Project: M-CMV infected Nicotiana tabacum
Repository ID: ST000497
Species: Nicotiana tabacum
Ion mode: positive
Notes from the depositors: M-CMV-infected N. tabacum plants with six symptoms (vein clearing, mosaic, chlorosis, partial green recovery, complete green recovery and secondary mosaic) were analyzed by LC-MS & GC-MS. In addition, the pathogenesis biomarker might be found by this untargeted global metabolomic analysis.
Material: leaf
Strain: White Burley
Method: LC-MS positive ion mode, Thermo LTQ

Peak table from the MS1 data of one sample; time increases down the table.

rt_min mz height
3.08 496.5 5.4e4
3.08 167.1 3.7e4
3.08 145.1 3.5e4
3.08 497.5 3.1e4
3.08 318.3 2.9e4
3.08 375.2 2.2e4
3.08 498.4 1.9e4
3.08 130.1 1.8e4
3.08 258.1 1.7e4
3.08 383.6 1.6e4
3.08 319.5 1.5e4
3.08 666.7 1.4e4
3.09 161.0 4.1e4
3.09 496.0 2.8e4
3.09 518.5 2.0e4
3.09 440.7 1.9e4
3.09 470.2 1.4e4
3.10 123.0 1.8e4
3.10 540.2 1.7e4
3.11 736.2 4.7e4
3.11 86.3 3.4e4
3.11 568.6 1.7e4
3.12 495.1 4.2e4
3.12 290.2 2.8e4
3.12 223.2 2.8e4
3.12 317.3 2.2e4
3.12 477.9 2.1e4
3.12 445.0 1.7e4
3.12 489.3 1.6e4
3.12 441.2 1.6e4
3.12 522.4 1.5e4
3.12 117.0 1.4e4
3.12 271.2 2.0e4
3.12 437.3 1.8e4
3.12 478.3 1.7e4
3.13 486.9 6.7e4
3.13 233.1 1.5e4
3.14 346.2 4.9e4
3.14 423.3 4.5e4
3.14 477.0 3.8e4
3.14 418.3 3.2e4
3.14 347.3 3.1e4
3.14 442.3 2.2e4
3.14 596.4 2.1e4
3.14 519.1 2.0e4
3.14 348.3 1.6e4
3.14 503.2 4.5e4
3.15 568.1 3.5e4
3.15 536.3 3.4e4
3.15 436.7 3.1e4
3.15 390.5 1.5e4
3.15 610.2 1.5e4
3.15 103.1 1.4e4
3.15 363.5 1.4e4
3.15 524.2 1.3e4
3.16 559.4 5.3e4
3.16 257.2 3.0e4
3.16 493.0 2.4e4
3.16 345.4 1.4e4
3.16 440.3 1.3e4
3.17 391.2 5.0e4
3.17 553.6 3.9e4
3.17 340.3 1.9e4
3.17 356.2 1.5e4
3.17 487.2 5.8e4
3.17 118.0 4.1e4
3.17 461.2 2.2e4
3.18 371.3 3.1e4
3.18 584.1 2.6e4
3.18 437.3 2.1e4
3.18 366.2 2.0e4
3.18 462.8 2.0e4
3.18 176.1 1.9e4
3.18 469.2 1.7e4
3.18 518.8 1.6e4
3.18 620.3 1.5e4
3.18 313.7 1.5e4
3.18 490.4 1.3e4
3.19 193.1 5.9e4
3.19 405.3 3.8e4
3.19 452.6 1.6e4
3.19 419.3 1.4e4
3.19 453.5 1.3e4
3.19 441.0 1.3e4
3.19 554.1 6.2e4
3.19 260.2 4.7e4
3.19 600.5 2.6e4
3.19 435.3 1.6e4
3.19 261.3 1.5e4
3.19 379.3 1.4e4
3.20 487.7 2.9e4
3.20 689.3 2.1e4
3.20 286.3 1.8e4
3.20 332.3 1.7e4
3.21 489.8 1.3e4
3.22 454.3 6.6e4
3.22 511.8 3.2e4
3.22 262.2 2.4e4
3.22 380.1 1.4e4
3.22 171.1 3.8e4
3.22 348.2 3.2e4
3.22 299.2 2.4e4
3.22 302.2 2.4e4
3.22 156.0 2.3e4
3.22 319.2 1.8e4
3.22 472.2 1.4e4
3.22 327.5 1.3e4
3.22 276.2 1.3e4
3.23 434.2 5.9e4
3.23 448.2 3.4e4
3.23 540.4 2.9e4
3.23 517.0 2.7e4
3.23 539.6 2.0e4
3.23 300.2 1.7e4
3.24 463.3 1.5e4
3.24 465.3 1.4e4
3.24 346.3 2.2e4
3.24 700.2 2.1e4
3.24 400.2 2.0e4
3.24 359.2 1.8e4
3.24 342.4 1.5e4
3.24 328.3 1.4e4
3.24 578.5 1.3e4
3.25 347.3 2.3e4
3.25 397.1 1.5e4
3.25 350.3 1.4e4
3.26 190.1 4.8e4
3.26 631.0 3.2e4
3.26 519.0 2.9e4
3.26 457.6 2.1e4
3.26 433.7 1.8e4
3.26 502.1 1.7e4
3.26 405.2 1.6e4
3.26 294.2 1.6e4
3.26 443.1 1.3e4
3.26 172.1 6.8e4
3.26 189.1 5.2e4
3.26 423.2 4.2e4
3.26 492.2 3.6e4
3.26 231.2 3.6e4
3.26 604.1 2.5e4
3.26 507.8 2.2e4
3.26 293.2 2.2e4
3.26 445.1 1.8e4
3.26 497.4 1.7e4
3.26 365.3 1.6e4
3.26 511.5 1.6e4
3.26 498.5 1.6e4
3.26 535.7 1.5e4
3.27 685.7 5.4e4
3.27 508.3 2.7e4
3.27 504.7 1.9e4
3.27 513.6 1.5e4
3.27 500.2 1.4e4
3.27 452.0 1.4e4
3.27 683.8 1.3e4
3.28 520.4 5.6e4
3.28 295.3 4.5e4
3.28 296.3 3.7e4
3.28 524.3 2.1e4
3.28 545.2 1.6e4
3.28 297.3 1.5e4
3.29 240.0 5.7e4
3.29 540.2 4.9e4
3.29 503.1 4.2e4
3.29 630.6 2.2e4
3.29 480.1 1.9e4
3.29 525.3 1.8e4
3.29 545.6 1.6e4
3.29 498.3 1.6e4
3.29 534.5 1.6e4
3.29 517.6 1.4e4
3.29 512.3 1.4e4
3.29 437.5 1.3e4
3.29 268.1 6.6e4
3.29 218.9 4.6e4
3.29 257.1 2.2e4
3.29 404.1 2.2e4
3.29 273.2 1.9e4
3.29 250.2 1.7e4
3.29 586.3 1.6e4
3.29 346.1 1.6e4
3.29 353.3 1.4e4
3.29 528.3 1.3e4
3.30 481.3 3.8e4
3.30 503.7 3.0e4
3.30 586.7 2.6e4
3.30 458.6 1.9e4
3.30 644.4 1.7e4
3.30 421.2 1.6e4
3.30 341.1 1.5e4
3.31 316.3 1.8e4
3.31 504.2 1.6e4
3.31 393.4 1.5e4
3.31 242.0 5.2e4
3.31 115.1 2.4e4
3.31 207.1 1.6e4
3.31 379.3 1.4e4
3.32 374.2 5.0e4
3.32 247.2 4.5e4
